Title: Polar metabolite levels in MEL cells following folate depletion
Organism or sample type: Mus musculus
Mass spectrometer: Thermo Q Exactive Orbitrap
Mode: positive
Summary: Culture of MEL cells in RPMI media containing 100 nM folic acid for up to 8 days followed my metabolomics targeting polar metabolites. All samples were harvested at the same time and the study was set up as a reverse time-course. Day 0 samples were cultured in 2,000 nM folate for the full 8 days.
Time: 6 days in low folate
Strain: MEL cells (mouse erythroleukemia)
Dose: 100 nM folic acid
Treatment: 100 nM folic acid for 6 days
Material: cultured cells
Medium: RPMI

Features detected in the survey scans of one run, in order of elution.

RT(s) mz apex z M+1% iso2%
361 718.574 9.7e4 - - -
361 648.461 7.1e4 - - -
361 314.269 6.4e4 - - -
361 346.259 6.4e4 - - -
361 252.054 6.3e4 - - -
361 425.301 6.2e4 - - -
361 280.163 5.7e4 - - -
361 199.049 5.6e4 - - -
361 472.111 5.4e4 - - -
361 258.170 5.1e4 - - -
363 137.046 3.7e5 - - -
363 84.044 3.5e5 - - -
363 132.107 2.0e5 - - -
363 133.099 1.4e5 - - -
363 127.073 1.3e5 - - -
363 163.073 1.2e5 - - -
363 291.070 9.0e4 - - -
363 226.191 7.2e4 - - -
363 570.457 7.0e4 - - -
363 138.055 6.1e4 - - -
363 808.583 5.9e4 - - -
363 307.044 5.9e4 - - -
363 770.604 5.9e4 - - -
364 269.088 1.8e5 1 24 -
364 139.114 1.0e5 - - -
364 746.568 9.7e4 - - -
364 91.743 8.3e4 - - -
364 160.181 7.7e4 - - -
364 132.142 6.9e4 - - -
364 772.584 6.7e4 - - -
364 132.062 6.0e4 - - -
364 70.065 5.9e4 - - -
364 143.082 5.8e4 - - -
364 517.421 5.6e4 1 20 -
364 473.102 5.2e4 - - -
366 370.233 2.6e5 1 20 -
366 228.123 9.2e4 - - -
366 180.102 7.3e4 - - -
366 470.440 5.2e4 - - -
367 132.108 1.7e5 - - -
367 544.345 7.3e4 - - -
367 252.119 6.8e4 - - -
367 227.103 5.8e4 - - -
367 168.158 5.3e4 - - -
369 229.043 5.8e4 - - -
369 187.126 5.3e4 - - -
370 254.175 8.7e4 - - -
370 184.133 8.4e4 - - -
370 258.108 6.4e4 - - -
371 86.060 5.2e4 - - -
373 314.147 6.8e4 - - -
376 384.310 5.2e4 - - -
377 185.165 2.5e5 - - -
377 148.060 2.4e5 - - -
377 234.982 1.1e5 - - -
377 151.056 1.0e5 - - -
377 707.540 6.2e4 - - -
377 205.087 5.3e4 - - -
379 247.166 8.4e4 - - -
379 169.134 6.0e4 - - -
379 168.077 5.2e4 - - -
380 150.054 8.7e4 - - -
380 155.107 6.0e4 - - -
380 279.046 5.5e4 - - -
380 332.163 5.8e4 - - -
382 238.092 1.1e5 - - -
382 152.062 7.2e4 - - -
383 207.061 3.6e5 - - -
383 148.043 2.5e5 - - -
383 428.084 7.4e4 - - -
383 410.074 5.8e4 - - -
383 157.170 5.4e4 - - -
384 155.069 5.8e5 - - -
384 199.108 4.9e5 - - -
384 235.092 3.2e5 - - -
384 109.063 2.2e5 - - -
384 215.131 1.4e5 - - -
384 155.075 1.0e5 - - -
384 162.998 9.0e4 - - -
384 146.060 8.9e4 - - -
384 243.053 8.8e4 - - -
384 196.083 7.8e4 - - -
384 172.067 6.9e4 - - -
384 158.076 6.3e4 - - -
384 187.126 5.3e4 - - -
386 210.061 5.3e5 - - -
386 104.053 3.4e5 - - -
386 182.190 1.8e5 - - -
386 203.103 1.6e5 - - -
386 159.092 1.6e5 - - -
386 353.192 7.9e4 - - -
386 162.112 6.6e4 - - -
386 215.016 6.0e4 - - -
386 227.079 5.5e4 - - -
386 143.082 5.3e4 - - -
386 250.051 5.3e4 - - -
387 158.068 6.4e5 - - -
387 383.399 5.7e5 - - -
387 150.065 1.3e5 - - -
387 151.058 1.3e5 - - -
387 140.044 1.3e5 - - -
387 150.063 9.6e4 - - -
387 166.054 8.7e4 - - -
387 746.567 6.8e4 - - -
387 295.023 6.6e4 - - -
387 194.022 5.9e4 - - -
387 146.027 5.6e4 - - -
387 372.151 5.5e4 - - -
387 153.057 5.3e4 - - -
389 154.056 2.0e5 - - -
389 150.052 1.3e5 - - -
389 157.072 1.2e5 - - -
389 264.155 1.1e5 - - -
389 283.123 1.0e5 - - -
389 150.053 7.8e4 - - -
389 120.065 6.2e4 - - -
389 200.128 6.2e4 - - -
389 570.457 6.1e4 - - -
389 300.216 5.2e4 - - -
389 82.014 5.2e4 - - -
389 148.025 5.2e4 - - -
390 371.147 3.1e5 - - -
390 426.187 1.6e5 1 29 -
390 230.006 6.1e4 - - -
392 377.162 2.5e5 1 16 -
392 325.160 1.6e5 - - -
392 139.018 5.9e4 - - -
392 437.224 5.6e4 - - -
393 116.126 1.3e5 - - -
393 245.160 8.8e4 - - -
393 227.175 8.2e4 - - -
393 103.956 5.5e4 - - -
395 465.169 8.2e4 1 40 87
395 170.118 5.5e4 - - -
396 310.197 1.4e5 - - -
396 102.055 9.4e4 - - -
396 365.172 8.5e4 - - -
397 371.128 7.3e5 1 12 1
397 138.055 5.7e5 - - -
397 144.066 5.0e5 - - -
397 126.055 2.2e5 - - -
397 370.132 2.1e5 - - -
397 168.065 1.8e5 - - -
397 326.071 1.2e5 - - -
397 348.053 1.0e5 - - -
397 136.022 5.5e4 - - -
397 252.054 5.5e4 - - -
398 260.053 5.6e5 1 11 7
398 293.151 3.7e5 1 14 -
398 292.155 1.0e5 - - -
399 250.109 1.4e5 - - -
399 230.083 1.4e5 - - -
399 184.133 6.3e4 - - -
399 269.170 6.1e4 - - -
399 257.153 6.0e4 - - -
399 467.184 5.2e4 - - -
400 373.144 6.7e4 1 7 -
400 125.107 6.4e4 - - -
400 238.180 5.9e4 - - -
401 328.086 1.0e5 - - -
402 262.068 1.7e5 - - -
402 118.123 1.1e5 - - -
402 183.149 6.0e4 - - -
405 428.084 7.9e4 - - -
405 410.073 5.6e4 - - -
405 279.093 5.1e4 - - -
406 166.107 2.8e5 - - -
406 90.091 2.6e5 - - -
406 384.403 1.6e5 1 7 -
408 266.159 5.6e4 - - -
409 171.186 5.6e4 - - -
411 190.012 2.7e5 - - -
411 153.054 6.8e4 - - -
412 178.123 2.4e5 - - -
412 153.060 1.7e5 - - -
412 257.153 5.8e4 - - -
413 197.114 1.7e5 - - -
413 240.156 9.9e4 - - -
416 203.139 2.4e5 - - -
418 237.108 5.6e5 1 10 -
418 189.179 1.9e5 - - -
418 186.196 1.4e5 - - -
418 286.661 8.5e4 2 32 -
418 157.170 8.2e4 - - -
418 360.977 6.9e4 - - -
418 144.927 6.8e4 - - -
418 429.245 1.2e5 - - -
421 168.077 1.7e5 - - -
421 129.102 6.1e4 - - -
423 158.154 7.7e5 1 10 -
423 89.107 4.3e5 - - -
423 156.150 2.9e5 - - -
423 128.953 1.7e5 - - -
423 75.100 1.5e5 - - -
423 149.013 1.4e5 - - -
423 131.118 1.4e5 - - -
423 177.088 1.3e5 - - -
423 280.150 9.3e4 - - -
423 117.139 9.0e4 - - -
423 145.170 6.6e4 - - -
